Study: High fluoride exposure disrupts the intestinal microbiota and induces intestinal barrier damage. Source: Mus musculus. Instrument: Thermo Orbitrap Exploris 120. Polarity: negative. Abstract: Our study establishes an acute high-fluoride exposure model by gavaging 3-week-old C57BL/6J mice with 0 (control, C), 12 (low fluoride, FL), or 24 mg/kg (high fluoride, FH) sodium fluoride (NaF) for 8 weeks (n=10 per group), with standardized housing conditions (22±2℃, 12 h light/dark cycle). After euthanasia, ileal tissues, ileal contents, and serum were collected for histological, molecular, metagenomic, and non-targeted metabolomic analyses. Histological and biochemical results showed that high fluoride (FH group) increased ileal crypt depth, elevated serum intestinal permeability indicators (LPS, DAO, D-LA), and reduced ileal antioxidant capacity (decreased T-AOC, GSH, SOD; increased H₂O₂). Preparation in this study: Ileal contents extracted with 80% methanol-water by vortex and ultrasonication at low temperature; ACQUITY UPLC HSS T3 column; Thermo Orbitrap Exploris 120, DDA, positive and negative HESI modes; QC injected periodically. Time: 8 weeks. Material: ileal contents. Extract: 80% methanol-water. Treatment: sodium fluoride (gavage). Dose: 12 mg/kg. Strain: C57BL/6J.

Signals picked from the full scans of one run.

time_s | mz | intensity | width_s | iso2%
292 | 473.2512 | 1.6e6 | 4 | -
292 | 195.8103 | 1.4e6 | 3 | -
292 | 199.8045 | 1.1e6 | 3 | -
292 | 90.2826 | 9.7e5 | 1 | -
292 | 277.7692 | 6.4e5 | 2 | -
292 | 930.5685 | 6.4e5 | 4 | -
292 | 534.2836 | 6.3e5 | 5 | -
292 | 624.2230 | 5.9e5 | 4 | -
292 | 736.5169 | 5.7e5 | 11 | -
292 | 912.6192 | 4.5e5 | 1 | -
292 | 796.5343 | 4.4e5 | 10 | -
292 | 606.2727 | 4.4e5 | 1 | -
292 | 255.1596 | 4.2e5 | 1 | -
293 | 847.5109 | 2.9e6 | 1 | -
293 | 521.2047 | 1.6e6 | 1 | -
293 | 423.2741 | 1.5e6 | 1 | -
293 | 702.8871 | 1.3e6 | 1 | -
293 | 491.7543 | 1.2e6 | 5 | -
293 | 359.1885 | 1.0e6 | 9 | -
293 | 553.1937 | 9.4e5 | 4 | -
293 | 871.5780 | 8.3e5 | 2 | -
293 | 568.3297 | 7.2e5 | 3 | -
293 | 913.4668 | 6.9e5 | 1 | -
293 | 112.8184 | 6.9e5 | 1 | -
293 | 571.2909 | 6.8e5 | 1 | -
293 | 695.8970 | 6.8e5 | 3 | -
293 | 503.1933 | 6.7e5 | 1 | -
293 | 911.4574 | 6.2e5 | 2 | -
293 | 694.8897 | 4.7e5 | 1 | -
293 | 535.2888 | 4.6e5 | 2 | -
293 | 555.1892 | 4.4e5 | 1 | -
293 | 907.0286 | 4.3e5 | 1 | -
293 | 551.1933 | 4.2e5 | 1 | -
293 | 527.2676 | 2.0e6 | 2 | -
293 | 849.5226 | 1.9e6 | 2 | -
293 | 475.2666 | 8.0e5 | 1 | -
293 | 536.3031 | 7.1e5 | 7 | -
293 | 484.2752 | 5.3e5 | 3 | -
293 | 90.3953 | 3.6e6 | 1 | -
293 | 315.2532 | 2.2e6 | 1 | -
